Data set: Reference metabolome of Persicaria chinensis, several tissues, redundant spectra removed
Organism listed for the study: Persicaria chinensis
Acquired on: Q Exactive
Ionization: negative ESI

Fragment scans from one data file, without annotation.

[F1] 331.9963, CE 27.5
VERY STRONG (50-100%)	61.9884
STRONG (15-50%)	189.9848
MEDIUM (4-15%)	59.0138	189.0072	204.0001	188.0108	201.0258	160.0163	161.0122

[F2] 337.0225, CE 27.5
VERY STRONG (50-100%)	96.9602	337.0232
STRONG (15-50%)	205.0509	193.0143	210.9922	249.0408
MEDIUM (4-15%)	163.0403	161.0609	187.0403	151.0403

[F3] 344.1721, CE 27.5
VERY STRONG (50-100%)	70.5866
STRONG (15-50%)	63.6977	79.9183	222.2931	161.3541

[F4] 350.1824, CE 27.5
VERY STRONG (50-100%)	96.9601
STRONG (15-50%)	71.2756	194.3649	330.6958	138.8737	90.7094

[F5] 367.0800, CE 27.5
VERY STRONG (50-100%)	161.0442	160.0407
STRONG (15-50%)	61.9884	98.9564	96.9602	206.0459
MEDIUM (4-15%)	59.0137	212.9875	153.0200	117.0539

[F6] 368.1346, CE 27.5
VERY STRONG (50-100%)	69.1752
STRONG (15-50%)	80.3641	133.4599	54.5169	75.0978	143.8992	68.5050	68.5010
MEDIUM (4-15%)	129.8109	66.3461

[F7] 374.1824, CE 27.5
VERY STRONG (50-100%)	70.4569	80.4248	153.3433	350.4654	61.2806	116.2115
STRONG (15-50%)	163.6422	335.9209	59.3579

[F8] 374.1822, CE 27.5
VERY STRONG (50-100%)	69.5713
STRONG (15-50%)	56.1261	266.8310	118.4316	146.9050	65.1535
MEDIUM (4-15%)	54.7342

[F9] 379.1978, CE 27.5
VERY STRONG (50-100%)	168.0066	140.0118	59.0137	111.0089
STRONG (15-50%)	139.0041	89.0247	125.0240	71.0139	96.9600	127.0043

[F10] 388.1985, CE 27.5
VERY STRONG (50-100%)	201.1136	59.0137	347.2435	71.0138	99.9926	101.0242	85.0295	329.2340	345.1887
STRONG (15-50%)	101.8742

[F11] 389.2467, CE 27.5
VERY STRONG (50-100%)	71.2653	61.9884	336.2603	65.8634	202.3526	153.1076	65.6258	94.1424	60.2190
STRONG (15-50%)	57.4614

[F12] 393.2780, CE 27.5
VERY STRONG (50-100%)	69.8940
STRONG (15-50%)	354.8797	69.8975	131.0365

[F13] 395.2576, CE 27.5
VERY STRONG (50-100%)	144.9147	225.1554	80.9222	157.1428

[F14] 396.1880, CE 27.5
VERY STRONG (50-100%)	61.9883	59.0139	235.0970
STRONG (15-50%)	113.0249	127.9096	66.0897	60.9884

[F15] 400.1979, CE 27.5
VERY STRONG (50-100%)	59.0138	61.9884
STRONG (15-50%)	329.2326	179.1074	71.0138	125.0247	125.9965	149.0284	91.9710

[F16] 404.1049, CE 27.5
VERY STRONG (50-100%)	61.9884

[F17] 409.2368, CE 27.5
VERY STRONG (50-100%)	395.0703	409.2348	247.1333	163.0040
STRONG (15-50%)	59.0139	137.0244	275.0194	339.7895	314.0041	125.0245

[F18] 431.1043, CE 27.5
VERY STRONG (50-100%)	88.9881
MEDIUM (4-15%)	60.9931

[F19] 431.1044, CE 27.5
VERY STRONG (50-100%)	88.9881
MEDIUM (4-15%)	60.9931

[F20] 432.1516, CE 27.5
VERY STRONG (50-100%)	125.0248	59.0139
STRONG (15-50%)	293.9083	326.3120

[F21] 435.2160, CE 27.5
VERY STRONG (50-100%)	69.1511
STRONG (15-50%)	98.2191	69.1551
MEDIUM (4-15%)	379.7916	72.1406	213.7410	93.9330	129.5513

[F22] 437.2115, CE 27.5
VERY STRONG (50-100%)	88.9882
MEDIUM (4-15%)	60.9931	111.0089

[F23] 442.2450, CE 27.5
VERY STRONG (50-100%)	169.0144	59.0139
STRONG (15-50%)	177.0181	442.2415	85.0294	291.9894	313.1092

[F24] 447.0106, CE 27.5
VERY STRONG (50-100%)	359.0049	389.0519
STRONG (15-50%)	343.9814	315.9866	374.0285
MEDIUM (4-15%)	328.9573	390.0558	142.8762	360.0071	300.9629

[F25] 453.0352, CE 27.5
VERY STRONG (50-100%)	247.0248	96.9602
STRONG (15-50%)	273.0043	191.0351	393.0484	291.0150	245.0095
MEDIUM (4-15%)	219.0301	217.0150	169.0146

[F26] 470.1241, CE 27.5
VERY STRONG (50-100%)	470.1246	381.0493
STRONG (15-50%)	145.0297	269.0459
MEDIUM (4-15%)	455.1014	320.0563	348.0516	454.0928	117.0348	349.0577

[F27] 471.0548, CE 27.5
VERY STRONG (50-100%)	389.0517	359.0049
STRONG (15-50%)	343.9811	374.0283	315.9862
MEDIUM (4-15%)	166.8332	328.9580	360.0082	390.0541	300.9631

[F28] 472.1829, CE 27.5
VERY STRONG (50-100%)	61.9884

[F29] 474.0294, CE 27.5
VERY STRONG (50-100%)	359.0049	389.0517
STRONG (15-50%)	61.9883	343.9811	315.9865	374.0276
MEDIUM (4-15%)	390.0556	328.9567	300.9628	360.0084

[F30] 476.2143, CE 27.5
VERY STRONG (50-100%)	61.9883

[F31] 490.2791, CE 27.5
VERY STRONG (50-100%)	361.1689
STRONG (15-50%)	346.1810	329.1787
MEDIUM (4-15%)	362.1735	135.0454	63.9623	490.2763	79.9576	360.1421	330.1857

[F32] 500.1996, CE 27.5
VERY STRONG (50-100%)	61.9884

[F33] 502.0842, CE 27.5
VERY STRONG (50-100%)	125.0247	439.0887	169.0143
STRONG (15-50%)	69.0430	69.0388	337.0199	313.0563	96.9603
MEDIUM (4-15%)	286.0452	285.0403

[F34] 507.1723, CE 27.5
VERY STRONG (50-100%)	323.1352
STRONG (15-50%)	85.0295	228.9597	59.0137	344.4274	306.0777	129.0804	191.0189	115.0435	239.1871

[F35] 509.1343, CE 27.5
VERY STRONG (50-100%)	96.9602
MEDIUM (4-15%)	509.1331	125.0247

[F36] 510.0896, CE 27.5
VERY STRONG (50-100%)	300.0277	315.0513	447.0937
STRONG (15-50%)	61.9884	271.0251	255.0300
MEDIUM (4-15%)	299.0205	316.0547	301.0315	243.0299

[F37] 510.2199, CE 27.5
VERY STRONG (50-100%)	61.9884

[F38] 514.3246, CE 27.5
VERY STRONG (50-100%)	61.9883

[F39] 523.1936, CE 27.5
VERY STRONG (50-100%)	61.9883

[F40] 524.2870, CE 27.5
VERY STRONG (50-100%)	69.0036	319.2272
MEDIUM (4-15%)	69.0001	221.8077

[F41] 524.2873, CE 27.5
VERY STRONG (50-100%)	319.2292	69.7996
STRONG (15-50%)	69.7955	144.1198	78.8618	51.4906	65.8477	179.8363

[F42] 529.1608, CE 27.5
VERY STRONG (50-100%)	96.9602
MEDIUM (4-15%)	529.1601	367.1078	259.0131

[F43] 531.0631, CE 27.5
VERY STRONG (50-100%)	154.9988	65.0033	198.9885
STRONG (15-50%)	136.9883	301.0012	275.0204
MEDIUM (4-15%)	293.0312	247.0252	481.0596	231.0294

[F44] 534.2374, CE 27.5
VERY STRONG (50-100%)	279.2334
STRONG (15-50%)	476.2786
MEDIUM (4-15%)	534.2382	78.9593	173.0624

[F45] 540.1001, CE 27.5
VERY STRONG (50-100%)	61.9884
STRONG (15-50%)	315.0513	300.0278
MEDIUM (4-15%)	271.0253	477.1051	140.0116	155.0351

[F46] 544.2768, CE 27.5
VERY STRONG (50-100%)	61.9883

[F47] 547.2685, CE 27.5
VERY STRONG (50-100%)	61.9884	209.1180	345.2072	106.1221	311.2243	169.0155
STRONG (15-50%)	143.0468

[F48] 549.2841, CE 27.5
VERY STRONG (50-100%)	50.6805	97.2144	152.3192	53.7426	79.8167	66.2432	119.4498	78.5805	55.4114

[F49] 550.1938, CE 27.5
VERY STRONG (50-100%)	178.0511	222.0410
MEDIUM (4-15%)	163.0277	550.1932	178.0863	160.0405	176.0354	150.0563	135.0453

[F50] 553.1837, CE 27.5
VERY STRONG (50-100%)	61.9884

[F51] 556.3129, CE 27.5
VERY STRONG (50-100%)	277.2177
STRONG (15-50%)	253.0927
MEDIUM (4-15%)	59.0137	278.2211	259.0081	370.8534	553.6573	466.4280	61.9884	235.0824

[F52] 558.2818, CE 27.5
VERY STRONG (50-100%)	279.2332
STRONG (15-50%)	476.2786
MEDIUM (4-15%)	78.9592	280.2355

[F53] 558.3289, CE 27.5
VERY STRONG (50-100%)	279.2330
STRONG (15-50%)	281.2489
MEDIUM (4-15%)	253.0929	61.9883	280.2367	506.3237

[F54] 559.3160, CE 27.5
VERY STRONG (50-100%)	277.2177
STRONG (15-50%)	502.2940
MEDIUM (4-15%)	278.2202	78.9593	242.0813

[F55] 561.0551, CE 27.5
VERY STRONG (50-100%)	96.9602

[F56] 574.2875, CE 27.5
VERY STRONG (50-100%)	61.9884

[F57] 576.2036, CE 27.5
VERY STRONG (50-100%)	78.9591	152.9960
STRONG (15-50%)	196.8949	279.2331	576.2021	179.8921	99.9258	80.9653	115.9209
MEDIUM (4-15%)	141.9603

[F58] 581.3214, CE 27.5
VERY STRONG (50-100%)	61.9884

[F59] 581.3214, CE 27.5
VERY STRONG (50-100%)	61.9883

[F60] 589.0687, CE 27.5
VERY STRONG (50-100%)	88.9881
STRONG (15-50%)	60.9931
MEDIUM (4-15%)	300.9996	275.0197	499.0728	481.0636
